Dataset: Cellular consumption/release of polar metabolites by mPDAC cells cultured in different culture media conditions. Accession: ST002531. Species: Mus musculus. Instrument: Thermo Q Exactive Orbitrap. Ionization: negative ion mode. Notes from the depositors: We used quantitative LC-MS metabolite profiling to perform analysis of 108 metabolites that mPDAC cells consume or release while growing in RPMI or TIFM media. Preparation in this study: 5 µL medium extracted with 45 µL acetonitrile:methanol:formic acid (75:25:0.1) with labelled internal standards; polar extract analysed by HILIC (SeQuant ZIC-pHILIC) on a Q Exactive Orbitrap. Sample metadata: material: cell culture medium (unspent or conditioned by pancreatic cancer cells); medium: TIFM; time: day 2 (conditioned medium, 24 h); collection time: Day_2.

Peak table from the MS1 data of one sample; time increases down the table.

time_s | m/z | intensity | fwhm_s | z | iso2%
599 | 255.031 | 1.2e5 | 13 | - | -
599 | 123.997 | 9.6e4 | 18 | - | -
599 | 256.063 | 6.0e4 | 14 | - | -
599 | 774.075 | 4.0e4 | 17 | - | -
599 | 176.458 | 2.6e4 | 20 | - | -
599 | 89.206 | 2.1e4 | 46 | - | -
599 | 108.137 | 2.0e4 | 11 | - | -
599 | 206.034 | 2.0e4 | 13 | - | -
600 | 113.037 | 1.1e5 | 17 | - | -
600 | 127.017 | 8.9e4 | 17 | - | -
600 | 114.021 | 6.2e4 | 12 | - | -
600 | 505.062 | 5.4e4 | 8 | - | -
600 | 279.079 | 3.8e4 | 26 | - | -
600 | 899.089 | 3.5e4 | 11 | - | -
600 | 180.118 | 3.5e4 | 11 | - | -
600 | 311.112 | 2.7e4 | 13 | - | -
602 | 132.925 | 6.6e4 | 22 | - | -
602 | 100.041 | 6.3e4 | 30 | - | -
602 | 80.966 | 6.0e4 | 44 | - | -
602 | 458.183 | 4.7e4 | 17 | - | -
602 | 880.111 | 4.6e4 | 11 | - | -
602 | 126.998 | 4.2e4 | 14 | - | -
602 | 117.050 | 3.1e4 | 15 | - | -
602 | 98.970 | 2.6e4 | 12 | - | -
602 | 121.110 | 2.4e4 | 12 | - | -
602 | 85.006 | 2.0e4 | 7 | - | -
603 | 245.090 | 1.5e5 | 14 | - | -
603 | 313.074 | 7.3e4 | 7 | - | -
603 | 524.041 | 6.4e4 | 18 | - | -
603 | 115.041 | 4.7e4 | 35 | - | -
603 | 419.960 | 3.5e4 | 15 | - | -
603 | 341.982 | 2.8e4 | 19 | - | -
603 | 127.001 | 2.7e4 | 12 | - | -
603 | 404.954 | 2.1e4 | 12 | - | -
604 | 205.037 | 1.0e5 | 11 | - | -
604 | 111.010 | 9.7e4 | 14 | - | -
604 | 173.011 | 9.5e4 | 13 | - | -
604 | 320.097 | 8.7e4 | 11 | - | -
604 | 423.963 | 5.2e4 | 8 | - | -
604 | 170.047 | 3.6e4 | 13 | - | -
604 | 399.025 | 3.1e4 | 8 | - | -
604 | 91.031 | 2.9e4 | 31 | - | -
604 | 95.026 | 2.1e4 | 13 | - | -
604 | 307.119 | 2.0e4 | 6 | - | -
605 | 194.078 | 2.3e5 | 12 | - | -
605 | 150.088 | 6.3e4 | 8 | - | -
605 | 94.992 | 4.2e4 | 45 | - | -
605 | 166.064 | 3.9e4 | 9 | - | -
605 | 323.101 | 2.9e4 | 7 | - | -
605 | 527.043 | 2.8e4 | 11 | - | -
605 | 546.023 | 2.3e4 | 6 | - | -
606 | 274.010 | 1.5e5 | 18 | - | -
606 | 144.068 | 5.7e4 | 12 | - | -
606 | 401.950 | 5.6e4 | 14 | - | -
606 | 197.086 | 5.5e4 | 13 | - | -
606 | 163.036 | 4.7e4 | 15 | - | -
606 | 177.071 | 4.1e4 | 13 | - | -
606 | 168.701 | 3.2e4 | 14 | - | -
606 | 421.008 | 3.1e4 | 7 | - | -
606 | 273.002 | 2.9e4 | 13 | - | -
606 | 277.014 | 2.4e4 | 8 | - | -
606 | 309.028 | 2.0e4 | 11 | - | -
607 | 145.052 | 1.0e5 | 15 | - | -
607 | 302.975 | 9.7e4 | 14 | - | -
607 | 125.025 | 3.2e4 | 7 | - | -
607 | 275.120 | 2.5e4 | 15 | - | -
607 | 310.999 | 2.4e4 | 12 | - | -
607 | 90.020 | 2.1e4 | 14 | - | -
609 | 378.957 | 1.4e5 | 12 | - | -
609 | 301.978 | 1.2e5 | 12 | - | -
609 | 74.025 | 9.8e4 | 7 | - | -
609 | 305.014 | 7.7e4 | 14 | - | -
609 | 225.101 | 5.8e4 | 11 | - | -
609 | 362.024 | 5.5e4 | 7 | - | -
609 | 236.955 | 5.5e4 | 13 | - | -
609 | 369.048 | 5.3e4 | 12 | - | -
609 | 174.964 | 5.2e4 | 13 | - | -
609 | 553.715 | 3.2e4 | 8 | - | -
609 | 418.004 | 3.0e4 | 9 | - | -
609 | 103.016 | 2.8e4 | 14 | - | -
609 | 223.052 | 2.4e4 | 11 | - | -
609 | 268.903 | 2.1e4 | 10 | - | -
609 | 301.969 | 2.0e4 | 6 | - | -
609 | 380.954 | 2.0e4 | 12 | - | -
610 | 116.929 | 1.1e5 | 20 | - | -
610 | 423.946 | 5.0e4 | 11 | - | -
610 | 453.931 | 5.0e4 | 11 | - | -
610 | 195.907 | 4.9e4 | 14 | - | -
610 | 229.973 | 3.3e4 | 11 | - | -
610 | 357.942 | 3.2e4 | 11 | - | -
610 | 269.966 | 3.1e4 | 5 | - | -
610 | 157.125 | 2.3e4 | 14 | - | -
611 | 270.105 | 1.3e5 | 15 | - | -
611 | 233.926 | 6.6e4 | 11 | - | -
611 | 159.493 | 4.5e4 | 25 | - | -
611 | 237.952 | 4.2e4 | 11 | - | -
611 | 74.994 | 3.3e4 | 26 | - | -
611 | 75.070 | 2.2e4 | 7 | - | -
611 | 136.053 | 2.1e4 | 9 | - | -
611 | 212.930 | 2.1e4 | 8 | - | -
612 | 174.956 | 2.4e5 | 12 | - | -
612 | 313.934 | 1.2e5 | 11 | - | -
612 | 310.905 | 9.5e4 | 10 | - | -
612 | 136.045 | 8.9e4 | 6 | - | -
612 | 254.884 | 7.4e4 | 14 | - | -
612 | 319.030 | 6.8e4 | 13 | - | -
612 | 299.979 | 5.3e4 | 18 | - | -
612 | 238.130 | 5.0e4 | 34 | - | -
612 | 272.885 | 4.8e4 | 14 | - | -
612 | 138.060 | 4.3e4 | 14 | - | -
612 | 106.042 | 4.0e4 | 8 | - | -
612 | 324.046 | 3.2e4 | 17 | - | -
612 | 334.969 | 2.7e4 | 6 | - | -
612 | 160.951 | 2.6e4 | 6 | - | -
612 | 364.892 | 2.5e4 | 7 | - | -
612 | 292.894 | 2.3e4 | 8 | - | -
612 | 298.916 | 2.0e4 | 6 | - | -
612 | 311.904 | 2.0e4 | 7 | - | -
613 | 286.914 | 1.8e5 | 11 | - | -
613 | 138.971 | 7.2e4 | 112 | - | -
613 | 252.886 | 7.1e4 | 12 | - | -
613 | 234.923 | 5.5e4 | 7 | - | -
613 | 175.063 | 4.2e4 | 9 | - | -
613 | 258.923 | 4.0e4 | 24 | - | -
613 | 423.934 | 4.0e4 | 19 | - | -
613 | 166.027 | 3.6e4 | 15 | - | -
613 | 211.933 | 3.5e4 | 13 | - | -
613 | 411.093 | 3.4e4 | 17 | - | -
613 | 122.969 | 3.1e4 | 13 | - | -
613 | 156.945 | 2.9e4 | 8 | - | -
613 | 155.948 | 2.7e4 | 14 | - | -
613 | 181.046 | 2.6e4 | 13 | - | -
613 | 300.970 | 2.1e4 | 6 | - | -
613 | 188.421 | 2.0e4 | 11 | - | -
615 | 217.085 | 2.2e5 | 11 | - | -
615 | 287.111 | 1.6e5 | 7 | - | -
615 | 358.991 | 1.3e5 | 7 | 1 | -
615 | 284.101 | 1.1e5 | 7 | - | -
615 | 247.992 | 1.1e5 | 8 | - | -
615 | 279.002 | 1.1e5 | 7 | - | -
615 | 355.981 | 9.3e4 | 7 | - | -
615 | 280.000 | 8.2e4 | 6 | - | -
615 | 288.911 | 7.8e4 | 12 | - | -
615 | 284.140 | 6.2e4 | 7 | - | -
615 | 185.024 | 6.1e4 | 9 | - | -
615 | 225.112 | 5.0e4 | 14 | - | -
615 | 334.102 | 5.0e4 | 24 | - | -
615 | 254.044 | 4.0e4 | 6 | - | -
615 | 165.060 | 3.7e4 | 6 | - | -
615 | 290.121 | 3.4e4 | 5 | - | -
615 | 336.901 | 3.4e4 | 9 | - | -
615 | 166.959 | 3.2e4 | 13 | - | -
615 | 251.034 | 3.2e4 | 5 | - | -
616 | 316.113 | 1.9e5 | 9 | - | -
616 | 282.012 | 1.8e5 | 7 | - | -
616 | 170.998 | 1.8e5 | 25 | - | -
616 | 283.010 | 1.3e5 | 7 | - | -
616 | 209.936 | 1.1e5 | 12 | - | -
616 | 265.085 | 8.2e4 | 14 | - | -
616 | 249.998 | 7.8e4 | 7 | - | -
616 | 306.079 | 6.9e4 | 12 | - | -
616 | 77.015 | 6.4e4 | 26 | - | -
616 | 293.131 | 5.6e4 | 8 | - | -
616 | 280.008 | 4.8e4 | 6 | - | -
616 | 109.050 | 4.3e4 | 6 | - | -
616 | 78.919 | 3.9e4 | 14 | - | -
616 | 234.072 | 3.7e4 | 5 | - | -
616 | 140.920 | 2.8e4 | 17 | - | -
617 | 146.040 | 2.2e5 | 4 | - | -
617 | 150.024 | 1.6e5 | 7 | - | -
617 | 208.085 | 1.0e5 | 13 | - | -
617 | 203.035 | 8.0e4 | 8 | - | -
617 | 403.008 | 7.7e4 | 6 | - | -
617 | 354.084 | 6.8e4 | 8 | - | -
617 | 188.094 | 6.4e4 | 8 | - | -
617 | 200.025 | 5.8e4 | 7 | - | -
617 | 80.917 | 3.7e4 | 15 | - | -
617 | 191.058 | 2.5e4 | 9 | - | -
617 | 311.171 | 2.3e4 | 9 | - | -
618 | 266.942 | 2.5e5 | 8 | - | -
618 | 317.098 | 1.7e5 | 14 | - | -
618 | 219.067 | 1.7e5 | 13 | - | -
618 | 397.992 | 1.5e5 | 7 | - | -
618 | 271.062 | 1.1e5 | 13 | - | -
618 | 326.112 | 7.3e4 | 9 | - | -
618 | 284.953 | 7.2e4 | 7 | - | -
618 | 326.030 | 6.5e4 | 7 | - | -
618 | 290.140 | 6.0e4 | 13 | - | -
618 | 327.027 | 5.2e4 | 12 | - | -
618 | 141.275 | 4.6e4 | 6 | - | -
618 | 216.030 | 4.1e4 | 6 | - | -
618 | 170.014 | 3.6e4 | 7 | - | -
618 | 288.999 | 3.1e4 | 5 | - | -
618 | 301.056 | 3.1e4 | 7 | - | -
619 | 146.064 | 1.7e5 | 13 | - | -
619 | 226.096 | 7.4e4 | 14 | - | -
619 | 381.102 | 5.2e4 | 7 | - | -
619 | 219.040 | 5.0e4 | 6 | - | -
619 | 250.078 | 4.9e4 | 8 | - | -
619 | 108.137 | 3.4e4 | 12 | - | -
